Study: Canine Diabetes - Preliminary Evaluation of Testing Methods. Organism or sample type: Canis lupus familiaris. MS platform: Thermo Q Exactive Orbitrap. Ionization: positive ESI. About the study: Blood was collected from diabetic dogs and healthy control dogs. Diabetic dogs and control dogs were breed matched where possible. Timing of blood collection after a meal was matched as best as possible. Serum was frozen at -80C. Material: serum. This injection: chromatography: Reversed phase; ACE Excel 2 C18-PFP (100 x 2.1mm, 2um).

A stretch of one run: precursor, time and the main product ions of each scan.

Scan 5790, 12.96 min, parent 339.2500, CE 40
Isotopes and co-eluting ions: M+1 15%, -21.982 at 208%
{57.665 <0.098> 60.696 <0.099> 63.856 <0.088> 101.193 <0.100> 143.316 <0.098> 163.363 <0.086> 172.176 <0.096> 339.250 <1.000>}

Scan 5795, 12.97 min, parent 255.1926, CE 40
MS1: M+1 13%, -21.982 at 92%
{57.070 <0.213> 64.889 <0.215> 70.054 <0.202> 95.086 <0.303> 161.908 <0.232> 255.193 <1.000>}

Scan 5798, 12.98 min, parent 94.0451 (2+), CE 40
{59.521 <0.156> 68.526 <0.130> 71.029 <1.000> 71.530 <0.128> 72.028 <0.063> 80.034 <0.565> 80.535 <0.078> 81.033 <0.027> 82.537 <0.111> 91.542 <0.024> 96.044 <0.020> 100.024 <0.031> 118.035 <0.053>}

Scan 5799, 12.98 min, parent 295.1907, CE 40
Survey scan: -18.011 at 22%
{57.034 <0.857> 64.996 <0.735> 86.096 <0.887> 91.919 <0.944> 101.023 <1.000> 193.071 <0.912> 241.182 <0.864>}

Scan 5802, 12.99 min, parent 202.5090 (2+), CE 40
{57.101 <0.755> 78.133 <0.763> 78.168 <1.000> 80.536 <0.706> 139.113 <0.783> 333.692 <0.874>}

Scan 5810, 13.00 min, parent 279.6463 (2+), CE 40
{56.965 <0.619> 61.280 <0.211> 66.629 <0.175> 86.096 <0.823> 96.533 <0.173> 101.776 <0.180> 104.107 <0.365> 120.911 <0.180> 125.000 <0.352> 128.544 <0.185> 138.529 <0.917> 165.299 <0.240> 170.103 <0.213> 172.871 <0.197> 197.669 <0.209> 210.921 <0.651> 239.067 <0.198> 240.100 <0.234> 274.536 <0.184> 319.193 <0.428> 331.463 <0.221> 337.206 <1.000> 351.421 <0.210> 380.382 <0.202> 473.198 <0.296>}

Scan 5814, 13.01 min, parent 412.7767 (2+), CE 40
{59.562 <0.151> 70.098 <0.164> 86.097 <0.838> 95.086 <0.182> 125.000 <0.271> 209.190 <0.195> 214.709 <0.166> 286.581 <0.171> 290.549 <0.199> 319.193 <0.669> 320.194 <0.282> 337.203 <1.000> 341.235 <0.218> 433.138 <0.196> 506.360 <0.829> 640.459 <0.216>}

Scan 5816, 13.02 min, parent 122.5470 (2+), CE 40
{56.965 <0.821> 58.505 <0.086> 67.510 <0.394> 70.013 <0.094> 76.515 <0.391> 79.018 <0.895> 79.520 <0.036> 85.520 <0.034> 88.023 <1.000> 88.525 <0.047> 90.526 <0.096> 97.029 <0.094> 99.531 <0.099>}

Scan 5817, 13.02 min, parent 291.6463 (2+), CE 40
{56.965 <0.646> 57.070 <0.178> 67.054 <0.137> 71.086 <0.181> 72.307 <0.108> 74.068 <0.109> 79.054 <0.196> 85.101 <0.131> 86.097 <1.000> 91.055 <0.131> 92.082 <0.173> 98.495 <0.130> 98.985 <0.140> 104.107 <0.579> 125.000 <0.690> 131.002 <0.139> 138.530 <0.979> 154.942 <0.184> 172.952 <0.314> 184.073 <0.293> 190.962 <0.240> 198.968 <0.155> 228.978 <0.222> 240.099 <0.253> 291.647 <0.505> 343.196 <0.611> 344.199 <0.300> 355.586 <0.142> 420.339 <0.141> 423.337 <0.140> 479.185 <0.132> 497.198 <0.143> 513.709 <0.156> 583.480 <0.153>}

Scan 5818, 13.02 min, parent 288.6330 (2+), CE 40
{51.612 <0.234> 55.054 <0.256> 67.054 <0.624> 81.070 <0.424> 86.097 <0.600> 95.086 <0.287> 104.107 <0.383> 124.087 <0.685> 125.000 <0.672> 155.000 <0.345> 178.747 <0.255> 183.164 <0.297> 184.073 <1.000> 240.099 <0.407> 373.483 <0.296>}

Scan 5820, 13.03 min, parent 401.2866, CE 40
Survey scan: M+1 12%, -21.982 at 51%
{73.242 <0.046> 75.826 <0.037> 158.058 <0.048> 184.074 <0.052> 401.287 <1.000>}

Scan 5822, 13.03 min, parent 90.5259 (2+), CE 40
{52.519 <0.807> 56.586 <0.976> 58.790 <0.885> 67.677 <0.996> 83.049 <0.966> 92.972 <1.000> 93.926 <0.822> 118.297 <0.959> 146.743 <0.954>}

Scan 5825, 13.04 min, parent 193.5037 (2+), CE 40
{51.463 <0.076> 53.261 <0.094> 58.065 <0.160> 67.935 <0.094> 78.114 <0.081> 84.938 <0.331> 94.225 <0.088> 102.948 <0.836> 104.260 <0.074> 107.049 <0.109> 125.964 <0.662> 126.965 <0.103> 135.044 <1.000> 143.975 <0.482> 155.974 <0.794> 178.991 <0.324>}

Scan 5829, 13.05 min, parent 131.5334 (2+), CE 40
{57.935 <0.021> 76.496 <0.026> 78.999 <0.035> 87.004 <0.082> 88.004 <0.680> 88.506 <0.031> 89.002 <0.154> 97.010 <1.000> 97.512 <0.050> 98.007 <0.271> 99.512 <0.233> 100.510 <0.054> 106.015 <0.125> 107.012 <0.026> 108.517 <0.103> 109.516 <0.026> 111.020 <0.032> 115.964 <0.225> 116.972 <0.088> 117.959 <0.049> 118.968 <0.024> 133.974 <0.160> 135.970 <0.035> 138.980 <0.045>}

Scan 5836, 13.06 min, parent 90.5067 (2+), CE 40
{54.324 <0.767> 55.510 <0.745> 67.538 <1.000> 69.774 <0.736> 102.210 <0.798> 102.325 <0.955> 112.408 <0.930> 115.611 <0.812> 122.849 <0.817> 126.717 <0.891> 165.829 <0.795> 179.349 <0.742>}

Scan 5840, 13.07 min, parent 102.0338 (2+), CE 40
{56.965 <0.203> 59.061 <0.215> 60.045 <1.000> 61.040 <0.134> 61.048 <0.037> 67.510 <0.075> 76.515 <0.126> 79.018 <0.066> 88.023 <0.100>}

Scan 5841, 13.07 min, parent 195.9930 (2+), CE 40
{51.940 <0.593> 67.935 <0.172> 68.140 <0.088> 68.943 <0.522> 71.940 <0.128> 72.937 <0.406> 83.930 <0.096> 84.938 <0.300> 85.945 <0.308> 90.948 <0.143> 92.076 <0.198> 102.479 <0.100> 102.948 <0.843> 103.956 <0.354> 106.572 <0.088> 113.964 <0.560> 119.951 <0.189> 125.964 <0.638> 126.963 <0.115> 126.972 <0.126> 131.951 <0.300> 131.974 <0.424> 141.960 <0.092> 142.967 <0.109> 143.975 <0.460> 144.983 <0.148> 149.961 <0.653> 153.959 <0.197> 155.974 <1.000> 167.973 <0.303> 172.977 <0.208> 178.991 <0.359> 206.605 <0.083> 236.530 <0.106> 301.493 <0.092> 318.856 <0.093>}

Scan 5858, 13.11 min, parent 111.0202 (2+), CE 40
{51.092 <0.041> 57.803 <0.043> 68.730 <0.038> 87.004 <0.675> 87.505 <0.051> 88.004 <0.795> 89.002 <0.163> 96.009 <0.177> 97.010 <1.000> 98.007 <0.220> 106.015 <0.087> 108.518 <0.065> 113.964 <0.201> 115.964 <0.327> 116.972 <0.230> 117.959 <0.068> 131.974 <0.107> 133.974 <0.176> 195.161 <0.048> 203.953 <0.037>}

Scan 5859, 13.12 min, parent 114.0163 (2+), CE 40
{59.521 <0.100> 62.024 <0.032> 68.527 <0.083> 71.029 <1.000> 71.530 <0.066> 74.060 <0.060> 80.034 <0.409> 80.535 <0.064> 82.537 <0.196> 90.001 <0.112> 91.001 <0.090> 91.542 <0.028> 99.006 <0.136> 100.006 <0.120> 121.957 <0.024> 121.966 <0.079> 123.964 <0.027>}

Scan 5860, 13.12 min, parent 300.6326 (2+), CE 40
{55.055 <0.088> 56.965 <0.091> 60.081 <0.174> 67.055 <0.164> 71.073 <0.165> 79.054 <0.147> 81.070 <0.101> 86.097 <1.000> 91.054 <0.231> 93.070 <0.073> 95.086 <0.089> 104.107 <0.812> 105.070 <0.107> 116.984 <0.087> 125.000 <0.430> 129.525 <0.088> 131.000 <0.209> 138.530 <0.180> 140.985 <0.239> 143.000 <0.106> 149.011 <0.045> 153.992 <0.075> 155.000 <0.212> 157.016 <0.101> 163.015 <0.090> 166.543 <0.066> 167.000 <0.176> 169.016 <0.163> 184.073 <0.972> 199.937 <0.085> 240.100 <0.167> 256.002 <0.074> 279.648 <0.222> 290.629 <0.069> 291.130 <0.069> 294.110 <0.099>}

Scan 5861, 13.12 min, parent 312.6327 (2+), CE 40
{55.055 <0.048> 56.965 <0.310> 60.081 <0.088> 67.054 <0.183> 67.174 <0.044> 73.730 <0.055> 79.055 <0.085> 81.070 <0.208> 86.097 <0.738> 91.054 <0.180> 93.070 <0.089> 104.107 <1.000> 105.070 <0.057> 107.061 <0.112> 125.000 <0.273> 129.524 <0.070> 131.001 <0.061> 138.530 <0.586> 140.984 <0.049> 141.033 <0.058> 149.012 <0.094> 157.538 <0.096> 158.555 <0.071> 166.543 <0.075> 172.952 <0.052> 184.073 <0.551> 198.967 <0.117> 217.564 <0.052> 228.979 <0.086> 240.100 <0.214> 241.739 <0.053> 291.647 <0.492> 292.150 <0.098> 343.194 <0.117> 391.681 <0.054>}

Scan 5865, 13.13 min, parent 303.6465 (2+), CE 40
{67.055 <0.192> 84.942 <0.155> 85.207 <0.144> 86.097 <1.000> 88.697 <0.140> 91.054 <0.216> 104.107 <0.913> 105.070 <0.163> 125.000 <0.320> 138.530 <0.199> 176.583 <0.152> 184.073 <0.623> 204.225 <0.241> 303.645 <0.305> 354.414 <0.195> 578.189 <0.171>}

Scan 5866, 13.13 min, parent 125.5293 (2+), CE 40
{60.421 <0.118> 60.958 <0.570> 65.568 <0.101> 65.572 <0.124> 67.277 <0.110> 69.506 <0.213> 78.512 <0.601> 80.430 <0.103> 81.014 <0.623> 84.044 <0.713> 84.960 <0.284> 90.020 <1.000> 102.970 <0.125> 108.044 <0.114> 138.633 <0.115> 201.738 <0.117> 219.498 <0.126> 235.529 <0.131>}

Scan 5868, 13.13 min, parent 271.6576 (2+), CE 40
{52.184 <0.758> 56.604 <0.784> 58.214 <0.878> 92.765 <0.798> 117.382 <0.839> 226.026 <0.905> 263.050 <0.839> 371.647 <0.943> 409.320 <1.000>}

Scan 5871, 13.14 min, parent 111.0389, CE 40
{57.935 <0.070> 87.004 <0.567> 88.004 <0.776> 89.002 <0.074> 96.009 <0.145> 97.010 <1.000> 98.007 <0.215> 106.015 <0.082>}

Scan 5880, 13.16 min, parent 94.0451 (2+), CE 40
{54.034 <0.029> 59.521 <0.157> 62.024 <0.021> 68.526 <0.141> 71.029 <1.000> 71.530 <0.136> 72.028 <0.109> 80.034 <0.447> 80.535 <0.091> 82.537 <0.192> 91.542 <0.031> 100.024 <0.033>}

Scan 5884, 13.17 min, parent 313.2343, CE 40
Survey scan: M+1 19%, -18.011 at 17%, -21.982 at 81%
{57.952 <0.052> 67.054 <0.050> 81.070 <0.050> 86.096 <0.082> 104.107 <0.057> 107.060 <0.076> 184.074 <0.058> 208.084 <0.054> 241.150 <0.053> 313.235 <1.000>}

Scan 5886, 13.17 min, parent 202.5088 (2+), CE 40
{77.980 <0.593> 91.764 <0.491> 106.746 <0.474> 110.114 <0.485> 117.979 <0.635> 137.339 <0.535> 155.975 <1.000> 169.205 <0.525> 171.933 <0.536> 211.657 <0.583> 329.075 <0.565>}

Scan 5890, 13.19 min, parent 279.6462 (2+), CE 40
{56.965 <0.790> 59.896 <0.128> 66.604 <0.155> 67.054 <0.246> 69.834 <0.121> 71.073 <0.209> 81.070 <0.229> 86.096 <0.293> 95.086 <0.216> 98.642 <0.136> 104.107 <1.000> 109.102 <0.198> 109.773 <0.130> 121.181 <0.121> 125.000 <0.208> 131.002 <0.194> 138.530 <0.752> 149.012 <0.146> 157.538 <0.589> 184.073 <0.671> 192.911 <0.314> 210.923 <0.342> 215.929 <0.143> 279.647 <0.346> 315.369 <0.134> 319.194 <0.219> 372.863 <0.154>}

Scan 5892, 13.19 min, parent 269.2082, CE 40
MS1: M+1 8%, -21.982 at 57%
{50.503 <0.254> 68.261 <0.231> 88.162 <0.217> 98.879 <0.213> 105.367 <0.244> 123.779 <0.241> 166.373 <0.233> 227.086 <0.252> 269.207 <1.000>}
